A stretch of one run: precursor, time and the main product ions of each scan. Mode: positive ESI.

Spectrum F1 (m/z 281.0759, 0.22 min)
204.9190 | 8 / 186.9102 | 15 / 182.8986 | 4 / 180.9018 | 42 / 170.9384 | 4 / 164.9281 | 100 / 112.8954 | 5

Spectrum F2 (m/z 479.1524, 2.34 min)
479.1545 | 100 / 173.1252 | 7 / 155.0796 | 4 / 129.1041 | 4

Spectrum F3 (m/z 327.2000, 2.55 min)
226.1180 | 4 / 137.0786 | 3 / 136.0732 | 100 / 129.1018 | 5 / 120.0789 | 15 / 119.0470 | 18 / 103.0527 | 7 / 91.0526 | 10 / 89.0598 | 3 / 84.9587 | 4

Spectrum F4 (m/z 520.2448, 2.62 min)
518.1559 | 21 / 517.1599 | 55 / 502.1980 | 24 / 501.1979 | 100 / 393.2043 | 21 / 217.1184 | 24 / 215.1380 | 43 / 173.1251 | 20 / 86.0933 | 22 / 70.0646 | 18

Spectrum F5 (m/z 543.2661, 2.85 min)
510.1943 | 16 / 439.1565 | 21 / 336.2018 | 24 / 324.1281 | 9 / 280.1351 | 24 / 279.1327 | 100 / 237.1326 | 6 / 195.0867 | 14 / 110.0701 | 44 / 70.0643 | 25

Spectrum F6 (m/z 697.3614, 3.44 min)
697.3616 | 100 / 229.1065 | 5 / 227.1739 | 6 / 201.1214 | 13 / 186.1207 | 6 / 166.0879 | 5 / 136.0746 | 5 / 120.0789 | 5 / 86.0958 | 6 / 84.0791 | 6

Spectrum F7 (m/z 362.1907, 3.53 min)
362.1888 | 100 / 359.6861 | 13 / 233.0688 | 10 / 221.1345 | 9 / 199.0945 | 8 / 177.1096 | 10 / 136.0746 | 9 / 133.0838 | 18 / 89.0569 | 24 / 84.0798 | 9

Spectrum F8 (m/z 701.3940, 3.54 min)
701.3950 | 100 / 644.0087 | 2 / 215.1370 | 1 / 182.0783 | 1 / 129.0991 | 1 / 120.0792 | 1 / 86.0952 | 1

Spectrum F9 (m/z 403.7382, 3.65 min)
381.1917 | 32 / 277.0944 | 21 / 261.1022 | 30 / 233.0705 | 23 / 196.0860 | 21 / 189.0400 | 21 / 177.1116 | 42 / 144.0768 | 27 / 133.0841 | 100 / 89.0576 | 80

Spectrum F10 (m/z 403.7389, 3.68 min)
229.1536 | 48 / 177.1103 | 55 / 159.0864 | 48 / 129.0992 | 100 / 120.0770 | 86 / 103.0733 | 44 / 89.0586 | 43

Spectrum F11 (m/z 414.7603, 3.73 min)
400.1523 | 21 / 295.1100 | 15 / 294.1104 | 76 / 238.1135 | 6 / 237.1067 | 9 / 236.1057 | 100 / 234.0923 | 10 / 188.0694 | 21 / 107.0474 | 92 / 89.0590 | 15

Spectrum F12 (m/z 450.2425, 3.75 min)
450.2422 | 100 / 448.2346 | 1 / 447.7354 | 3 / 447.2331 | 5 / 233.0677 | 1 / 177.1107 | 4 / 144.0751 | 2 / 133.0839 | 3 / 120.0787 | 1 / 89.0583 | 3

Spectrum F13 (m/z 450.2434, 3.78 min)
450.2423 | 100 / 447.7368 | 3 / 447.2336 | 7 / 177.1102 | 4 / 159.0884 | 2 / 144.0768 | 2 / 133.0842 | 7 / 129.1014 | 2 / 120.0790 | 2 / 89.0580 | 6

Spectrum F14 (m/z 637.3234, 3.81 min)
637.3232 | 41 / 513.2426 | 5 / 512.2391 | 13 / 470.2606 | 6 / 469.2569 | 19 / 345.1756 | 23 / 344.1719 | 100 / 343.1646 | 37

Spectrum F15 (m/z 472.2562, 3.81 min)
472.2557 | 100 / 470.2501 | 1 / 469.7489 | 3 / 469.2472 | 4 / 221.1347 | 1 / 177.1098 | 3 / 166.0894 | 1 / 144.0750 | 2 / 133.0843 | 5 / 89.0592 | 4

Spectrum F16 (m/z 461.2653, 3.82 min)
221.1374 | 15 / 177.1115 | 47 / 166.0881 | 9 / 144.0757 | 20 / 134.0869 | 7 / 133.0846 | 100 / 131.0676 | 7 / 102.0670 | 9 / 89.0582 | 91 / 80.0547 | 6

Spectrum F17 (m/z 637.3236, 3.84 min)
637.3242 | 14 / 635.3455 | 7 / 634.8416 | 26 / 634.3412 | 81 / 633.8398 | 100 / 512.2410 | 5 / 469.2541 | 8 / 345.1759 | 10 / 344.1723 | 42 / 343.1637 | 13

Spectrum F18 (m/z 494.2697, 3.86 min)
494.2694 | 100 / 492.2639 | 1 / 491.7623 | 2 / 491.2616 | 4 / 221.1373 | 1 / 177.1103 | 3 / 166.0888 | 1 / 144.0748 | 2 / 133.0846 | 4 / 89.0586 | 4

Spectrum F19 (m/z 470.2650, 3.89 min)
470.2643 | 49 / 346.1841 | 26 / 345.1792 | 100 / 344.1671 | 26 / 303.1697 | 5 / 285.1576 | 6 / 272.1433 | 5 / 180.0991 | 9 / 166.0837 | 9 / 86.0947 | 5

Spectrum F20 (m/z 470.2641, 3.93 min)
470.2636 | 47 / 347.1841 | 4 / 346.1816 | 26 / 345.1798 | 100 / 344.1711 | 7 / 301.1525 | 4 / 180.1010 | 7 / 166.0848 | 9 / 126.0899 | 5

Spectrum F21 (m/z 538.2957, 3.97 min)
538.2954 | 100 / 535.2851 | 1 / 523.2768 | 1 / 221.1380 | 1 / 180.0981 | 1 / 177.1106 | 3 / 166.0887 | 1 / 144.0750 | 1 / 133.0834 | 3 / 89.0584 | 4

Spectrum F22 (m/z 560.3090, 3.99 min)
560.3090 | 100 / 558.3028 | 1 / 557.8004 | 1 / 557.3011 | 2 / 221.1349 | 1 / 177.1105 | 3 / 166.0887 | 1 / 144.0760 | 1 / 133.0844 | 3 / 89.0590 | 3

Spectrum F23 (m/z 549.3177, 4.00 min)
221.1360 | 10 / 177.1100 | 41 / 166.0877 | 23 / 155.0976 | 7 / 144.0755 | 30 / 134.0883 | 10 / 133.0843 | 100 / 131.0683 | 8 / 89.0589 | 68 / 87.0419 | 7

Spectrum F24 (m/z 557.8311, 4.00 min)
221.1362 | 18 / 188.1017 | 16 / 177.1100 | 37 / 166.0888 | 21 / 144.0754 | 35 / 134.0914 | 9 / 133.0846 | 100 / 129.0997 | 9 / 90.0619 | 10 / 89.0593 | 51

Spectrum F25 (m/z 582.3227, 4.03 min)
582.3223 | 100 / 579.8159 | 1 / 579.3140 | 2 / 221.1364 | 1 / 188.1017 | 1 / 177.1110 | 2 / 166.0878 | 1 / 144.0756 | 2 / 133.0842 | 3 / 89.0585 | 3

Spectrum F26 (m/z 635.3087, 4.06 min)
635.3151 | 22 / 612.8239 | 10 / 612.3192 | 23 / 605.3470 | 27 / 604.8389 | 58 / 604.3358 | 100 / 511.2278 | 17 / 510.2230 | 66 / 343.1259 | 25 / 86.0971 | 8

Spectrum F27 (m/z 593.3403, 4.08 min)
593.3370 | 40 / 470.2624 | 6 / 469.2578 | 18 / 468.2520 | 20 / 345.1775 | 22 / 344.1741 | 100 / 343.1671 | 54

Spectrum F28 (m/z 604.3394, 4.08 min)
604.3406 | 100 / 601.8307 | 1 / 601.3303 | 3 / 464.2254 | 1 / 188.1032 | 1 / 177.1123 | 3 / 166.0894 | 3 / 144.0756 | 3 / 133.0862 | 4 / 89.0595 | 4

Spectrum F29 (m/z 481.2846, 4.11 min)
385.2411 | 46 / 375.2555 | 70 / 369.2095 | 62 / 323.2045 | 44 / 315.2336 | 100 / 309.1881 | 60 / 245.1539 | 48 / 243.1387 | 67 / 233.1537 | 48 / 187.1487 | 44

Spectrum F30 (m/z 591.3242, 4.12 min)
471.2735 | 16 / 470.2702 | 100 / 346.1873 | 7 / 345.1840 | 56 / 344.1759 | 14 / 343.1685 | 6 / 166.0868 | 4

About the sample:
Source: Homo sapiens
Instrument: maXis
Preparation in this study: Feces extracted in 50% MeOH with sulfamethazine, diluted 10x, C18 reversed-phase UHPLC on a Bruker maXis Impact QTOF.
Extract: 50% methanol
Method: C18 RP-UHPLC, Bruker maXis Impact
Treatment: no buffer
Material: feces
Clinical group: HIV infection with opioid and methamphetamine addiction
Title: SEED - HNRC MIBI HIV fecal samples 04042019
